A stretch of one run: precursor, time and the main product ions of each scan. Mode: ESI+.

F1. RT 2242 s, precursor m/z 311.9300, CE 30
mz	82.0975	91.0547	98.9852	106.9508	149.0232	156.9811	160.9003	181.0061	229.2588	251.0470
intensity	46	93	70	100	69	53	66	46	54	96

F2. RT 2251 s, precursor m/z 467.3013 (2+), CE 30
mz	87.0447	89.0606	91.5901	91.5963	95.2770	102.0683	107.0705	129.6852	133.0865	177.1123	182.4559	221.1397	702.3653	889.9446
intensity	14	100	52	20	11	17	13	10	95	33	11	20	12	14

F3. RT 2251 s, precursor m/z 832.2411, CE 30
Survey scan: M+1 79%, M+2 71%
mz	91.0579	239.0960	285.0104	299.0627	327.2365	355.0693	365.9006	395.0292	474.1863	506.7872	555.7332	735.1588
intensity	100	70	62	79	35	73	35	38	40	41	37	42

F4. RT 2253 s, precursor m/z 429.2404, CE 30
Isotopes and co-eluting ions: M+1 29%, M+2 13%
mz	57.0823	61.8865	88.0657	105.0115	120.8328	122.9251
intensity	38	39	35	36	42	100

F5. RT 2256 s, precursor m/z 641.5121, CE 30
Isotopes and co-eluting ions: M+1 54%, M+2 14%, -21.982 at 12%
mz	52.9951	56.6802	82.2074	83.3278	91.5930	102.7273	155.7682	170.5606	279.9414	641.5089
intensity	28	26	35	29	100	41	36	38	43	55

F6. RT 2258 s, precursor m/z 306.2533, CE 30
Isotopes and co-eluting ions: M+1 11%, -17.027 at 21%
mz	55.0550	69.0707	70.0741	71.0500	83.0862	89.0607	111.1175	112.1208	113.1241	199.1694	200.1729	201.1758
intensity	2	39	17	2	1	1	100	86	8	4	9	2

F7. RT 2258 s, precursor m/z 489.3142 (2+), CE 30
mz	83.6060	87.0446	89.0606	91.5890	91.5952	122.9249	124.0806	133.0869	166.5659	177.1127	227.1050	398.1481	507.9892	700.7382
intensity	15	16	100	23	38	23	18	58	13	43	12	14	13	16

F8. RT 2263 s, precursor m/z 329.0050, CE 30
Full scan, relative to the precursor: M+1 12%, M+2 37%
mz	98.9848	100.9889	116.9954	122.9253	124.9231	159.0422	174.9926	176.9896	303.7236
intensity	100	2	2	1	3	7	9	6	1

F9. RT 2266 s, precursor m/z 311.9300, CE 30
mz	52.9907	57.0705	72.9406	91.0551	98.9844	106.9511	114.1263	149.0237	160.9034	181.9892	209.0418	251.0466
intensity	28	30	35	59	37	63	36	87	44	30	37	100

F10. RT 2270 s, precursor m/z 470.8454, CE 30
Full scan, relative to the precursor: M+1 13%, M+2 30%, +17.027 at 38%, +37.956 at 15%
mz	92.0300	114.8937	153.1372	189.9145	258.8846	348.1118
intensity	60	100	94	84	78	70

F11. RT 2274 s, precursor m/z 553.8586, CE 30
mz	90.8890	141.0723	201.1098	217.1479
intensity	100	86	99	98

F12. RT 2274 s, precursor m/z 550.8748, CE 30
mz	82.9126	86.9024	116.9754	139.0447	239.0961	245.2249	281.2825
intensity	71	71	70	77	100	98	92

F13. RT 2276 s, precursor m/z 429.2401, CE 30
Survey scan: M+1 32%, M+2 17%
mz	122.9248	124.9231	126.0358	297.0173	327.0801	327.2104
intensity	93	69	58	72	100	78

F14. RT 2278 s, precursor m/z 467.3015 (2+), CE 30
mz	80.0553	80.5526	86.8343	87.0445	89.0606	91.5930	124.0808	133.0863	149.0469	164.1039	177.1124	199.1239	462.2830	673.1424
intensity	18	9	9	23	100	30	12	90	12	12	23	10	14	11

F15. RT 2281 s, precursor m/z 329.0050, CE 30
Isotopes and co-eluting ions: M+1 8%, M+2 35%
mz	85.0570	98.9848	116.9952	124.9229	142.0755	159.0423	174.9927	176.9905	199.0202
intensity	2	100	2	3	1	7	10	4	2

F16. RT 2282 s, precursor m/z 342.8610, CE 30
mz	98.9849	101.0241	119.0348	122.9251	132.0449	134.0972	139.9153	174.9930	184.1007	190.9130
intensity	17	23	6	100	10	4	21	7	4	5

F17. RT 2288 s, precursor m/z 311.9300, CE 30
mz	50.0404	53.0425	56.0436	57.9359	91.0548	98.9849	106.9512	149.0236	157.0692	160.9019	176.8746	251.0474
intensity	38	38	39	42	100	49	100	60	49	59	63	88

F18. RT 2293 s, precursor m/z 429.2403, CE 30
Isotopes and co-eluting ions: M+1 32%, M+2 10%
mz	55.9130	122.9249	124.9229	234.8463	386.6505
intensity	79	91	100	83	89

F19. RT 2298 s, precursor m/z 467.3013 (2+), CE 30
mz	73.0291	80.0553	87.0446	89.0605	91.5903	91.5960	102.0686	104.2063	124.0815	133.0863	177.1125	221.1398	379.2209	692.8463
intensity	16	15	16	100	12	11	9	8	11	81	33	9	8	9

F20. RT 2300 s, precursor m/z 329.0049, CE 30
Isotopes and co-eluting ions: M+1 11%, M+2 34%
mz	98.9848	106.9512	116.9950	124.9234	159.0422	174.9927	176.9900	237.0155
intensity	100	2	2	4	6	8	6	2

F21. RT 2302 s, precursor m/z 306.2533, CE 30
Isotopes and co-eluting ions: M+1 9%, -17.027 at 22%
mz	55.0551	57.0709	69.0708	70.0741	71.0499	83.0863	89.0606	111.1175	112.1208	113.1241	199.1694	200.1732	201.1756
intensity	2	1	37	17	3	1	1	100	84	8	3	8	2

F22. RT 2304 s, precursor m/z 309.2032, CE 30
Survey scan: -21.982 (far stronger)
mz	59.0499	73.0724	80.0533	90.9779	101.0603	122.9243	149.0238	309.2035
intensity	41	34	33	48	68	88	100	70

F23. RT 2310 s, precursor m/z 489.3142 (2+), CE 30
mz	70.2666	80.3285	89.0607	91.5920	102.0683	111.4269	124.0810	133.0865	148.6740	155.0986	177.1123	214.3684	431.7695	853.9717
intensity	12	18	93	100	20	12	16	92	15	16	47	14	15	15

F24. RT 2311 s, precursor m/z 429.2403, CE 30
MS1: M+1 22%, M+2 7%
mz	106.9509	109.0055	122.9248	396.1786
intensity	56	49	100	64

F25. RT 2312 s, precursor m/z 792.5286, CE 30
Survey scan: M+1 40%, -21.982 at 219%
mz	59.1018	60.5284	86.1918	91.5928	147.4263	154.7117	172.4662	272.0048	300.8329	792.5284
intensity	13	12	14	100	15	16	15	16	14	47

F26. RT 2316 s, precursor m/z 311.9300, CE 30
mz	82.9492	91.0548	98.9846	106.9515	149.0234	168.8266	176.8757	251.0467	274.0637
intensity	42	77	52	67	63	35	54	100	35

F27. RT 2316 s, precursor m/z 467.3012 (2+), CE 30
mz	73.0288	87.0447	89.0604	91.5901	91.5957	124.0809	133.0863	155.0991	177.1124	199.1250	228.6750	357.2101	752.2559	777.9279
intensity	10	27	100	15	16	13	89	12	37	12	10	11	12	13

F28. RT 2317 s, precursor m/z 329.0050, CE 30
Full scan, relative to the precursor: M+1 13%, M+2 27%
mz	89.9666	98.9847	116.9957	124.9229	132.8758	149.0954	159.0423	174.9926	176.9906
intensity	1	100	2	3	1	2	6	10	5

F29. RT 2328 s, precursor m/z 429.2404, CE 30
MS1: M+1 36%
mz	101.1124	122.9252	124.9226	139.9145	407.7720
intensity	58	93	75	100	65

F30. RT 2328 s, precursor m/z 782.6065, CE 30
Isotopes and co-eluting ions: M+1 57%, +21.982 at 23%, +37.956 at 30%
mz	57.0345	57.0708	71.0864	85.1018	146.8172	429.6892
intensity	20	100	82	45	13	17

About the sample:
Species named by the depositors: Reticulitermes speratus
Acquired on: Q Exactive
Sample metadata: organism: Reticulitermes speratus; isolate: KF_MT548; tissue: King food
